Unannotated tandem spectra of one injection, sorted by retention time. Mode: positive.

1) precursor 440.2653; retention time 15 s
88.114 21
180.979 28
198.988 34
311.109 14
311.118 28
311.131 21
334.911 14
423.234 21
423.242 41
423.248 48
440.263 100
440.269 76

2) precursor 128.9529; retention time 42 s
87.057 14
87.065 3
87.090 10
96.057 3
100.963 3
101.108 3
102.091 3
128.953 100
128.956 55

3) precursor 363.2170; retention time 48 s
59.062 4
267.169 8
345.214 8
363.212 83
363.220 100

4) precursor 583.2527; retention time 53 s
299.113 11
299.126 18
299.140 35
299.150 47
583.248 94
583.258 100

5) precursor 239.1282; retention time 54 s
59.050 7
89.064 11
105.029 11
105.037 14
133.082 21
154.090 11
163.067 32
163.072 84
163.085 21
197.089 14
239.127 100

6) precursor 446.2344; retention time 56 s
59.059 5
59.063 11
341.131 5
341.935 5
342.045 5
359.173 5
361.029 5
362.911 5
383.957 5
429.235 11
446.228 45
446.237 100

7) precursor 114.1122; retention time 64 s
54.032 32
55.034 32
69.070 32
69.076 32
69.081 32
70.071 32
77.037 32
79.051 32
86.095 32
96.076 32
114.113 100

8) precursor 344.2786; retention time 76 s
133.088 11
285.204 11
309.183 11
326.997 18
327.010 18
327.066 18
327.074 35
327.082 41
327.087 41
327.184 18
327.202 47
327.215 29
344.277 100

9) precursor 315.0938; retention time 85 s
223.055 18
223.061 37
223.065 54
248.242 46
266.255 28
266.267 28
281.046 46
297.082 28
298.276 100
298.286 82
298.293 37
315.098 18

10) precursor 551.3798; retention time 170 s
59.062 2
492.308 8
529.400 5
542.848 5
551.375 89
551.381 100

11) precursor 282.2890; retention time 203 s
135.118 15
151.150 15
196.141 15
240.989 15
247.241 23
265.193 8
265.234 8
265.251 23
282.286 100
282.291 46

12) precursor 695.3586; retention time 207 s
59.060 6
508.372 6
633.237 3
633.297 3
635.154 3
635.525 13
695.356 67
695.367 100

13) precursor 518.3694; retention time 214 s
159.057 9
159.064 38
381.289 9
381.294 19
441.320 48
460.359 9
501.314 9
501.336 19
518.362 57
518.369 100

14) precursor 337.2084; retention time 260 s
59.065 47
59.071 43
279.097 9
337.206 76
337.211 100

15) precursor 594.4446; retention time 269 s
559.466 9
577.464 9
585.919 9
585.943 17
594.441 100
594.452 87

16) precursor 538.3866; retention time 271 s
505.096 8
521.127 11
538.384 100
538.394 69

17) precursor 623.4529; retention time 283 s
59.064 12
498.951 4
517.884 4
623.448 92
623.458 100

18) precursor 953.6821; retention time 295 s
816.618 14
953.669 100
953.686 78

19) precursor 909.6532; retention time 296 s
595.362 5
848.181 5
857.970 5
860.629 5
909.641 84
909.658 100

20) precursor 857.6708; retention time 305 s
303.255 4
795.360 4
795.699 4
795.854 4
795.934 4
817.625 8
857.659 100
857.671 66

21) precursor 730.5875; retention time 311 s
60.073 6
648.319 6
730.583 82
730.590 100

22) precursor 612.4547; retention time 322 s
128.954 32
595.458 65
612.454 65
612.461 100

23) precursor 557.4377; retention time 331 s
127.152 6
548.889 12
557.436 100

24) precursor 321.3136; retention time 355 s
59.062 3
69.077 6
303.309 6
321.318 100

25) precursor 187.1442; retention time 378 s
59.066 32
71.054 32
88.023 64
104.040 32
104.987 32
104.996 32
105.034 32
126.992 32
127.086 32
145.091 100
169.963 64

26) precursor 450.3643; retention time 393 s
58.923 10
59.061 69
59.065 80
59.074 30
60.069 19
420.260 20
450.362 100

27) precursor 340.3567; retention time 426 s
59.069 2
86.040 2
88.114 2
102.099 2
174.942 2
194.127 2
210.078 2
213.081 2
213.118 2
222.142 2
223.133 2
253.182 2
254.145 2
258.961 2
340.354 100
340.359 46

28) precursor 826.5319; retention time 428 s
246.943 5
782.798 10
805.549 10
826.532 100
826.544 90

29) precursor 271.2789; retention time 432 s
57.075 100

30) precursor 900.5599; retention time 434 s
623.482 21
623.489 38
623.500 38
623.507 53
623.517 26
883.503 19
883.511 21
883.524 41
883.537 31
900.555 100
900.568 71

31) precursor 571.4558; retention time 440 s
132.129 14
562.909 58
571.456 72
571.463 100

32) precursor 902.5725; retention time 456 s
625.504 37
625.518 100
625.525 63
885.527 42
885.548 42
885.561 42
902.573 96

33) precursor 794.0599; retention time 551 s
782.549 43
782.561 46
782.573 46
783.561 33
783.573 46
794.049 100
794.061 60
794.069 50

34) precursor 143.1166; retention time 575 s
82.998 7
84.081 7
97.102 7
101.007 7
101.110 22
143.117 100

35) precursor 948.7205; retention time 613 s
721.479 20
721.502 44
721.513 34
721.521 20
721.528 20
948.709 71
948.722 100
948.731 50

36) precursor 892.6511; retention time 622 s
834.575 46
834.583 63
834.600 80
834.608 38
834.616 54
892.638 100
892.651 96
892.659 100

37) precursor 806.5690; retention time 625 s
746.499 7
804.083 7
806.561 90
806.573 100

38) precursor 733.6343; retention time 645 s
184.073 43
185.067 12
700.545 12
733.630 100
733.641 37

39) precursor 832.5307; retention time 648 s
832.488 15
832.512 30
832.529 57
832.537 84
832.549 80
832.561 65
832.573 100
832.582 43
832.594 58
832.606 38
832.618 50
832.635 54
832.643 35
832.651 28
832.659 24
832.671 16

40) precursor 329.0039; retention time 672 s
98.979 13
98.987 33
174.987 27
174.994 40
176.987 20
250.990 20
251.004 46
252.984 20
252.991 27
252.998 46
328.999 100
329.004 93

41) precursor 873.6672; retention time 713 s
815.602 16
815.610 12
815.626 21
815.642 16
873.659 63
873.672 100

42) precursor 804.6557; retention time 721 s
746.568 24
746.576 28
746.584 58
746.595 100
746.603 73
746.611 83
746.622 41
746.634 41
804.644 87
804.656 77

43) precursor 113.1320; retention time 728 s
57.042 100
66.052 100
67.052 100
67.058 100
69.034 100
69.044 100
69.051 100
71.058 100
72.082 100
85.000 100
85.008 100
95.056 100
95.064 100

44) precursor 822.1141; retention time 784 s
763.568 33
763.618 33
764.614 33
810.586 67
810.598 51
810.606 51
810.618 51
822.103 100
822.119 67

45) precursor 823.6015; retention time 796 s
587.400 5
823.597 100
823.605 85
823.613 95

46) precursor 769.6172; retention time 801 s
75.006 5
310.724 5
628.606 10
709.507 10
769.608 95
769.616 100
769.624 65

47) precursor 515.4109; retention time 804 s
143.014 11
329.211 17
329.222 17
457.297 22
515.404 61
515.417 100

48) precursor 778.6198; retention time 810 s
213.192 5
778.621 100
778.629 59

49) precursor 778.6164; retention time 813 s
221.042 5
778.619 100

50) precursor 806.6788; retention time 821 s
748.624 13
806.678 100
806.686 86

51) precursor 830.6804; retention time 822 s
772.592 13
772.616 21
830.675 100
830.684 91
830.692 95

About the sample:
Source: Homo sapiens
Preparation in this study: Plasma lipid extraction; UPLC (ACQUITY H-Class) coupled to TripleTOF 5600 mass spectrometer.
Clinical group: healthy control
Material: plasma
Dataset: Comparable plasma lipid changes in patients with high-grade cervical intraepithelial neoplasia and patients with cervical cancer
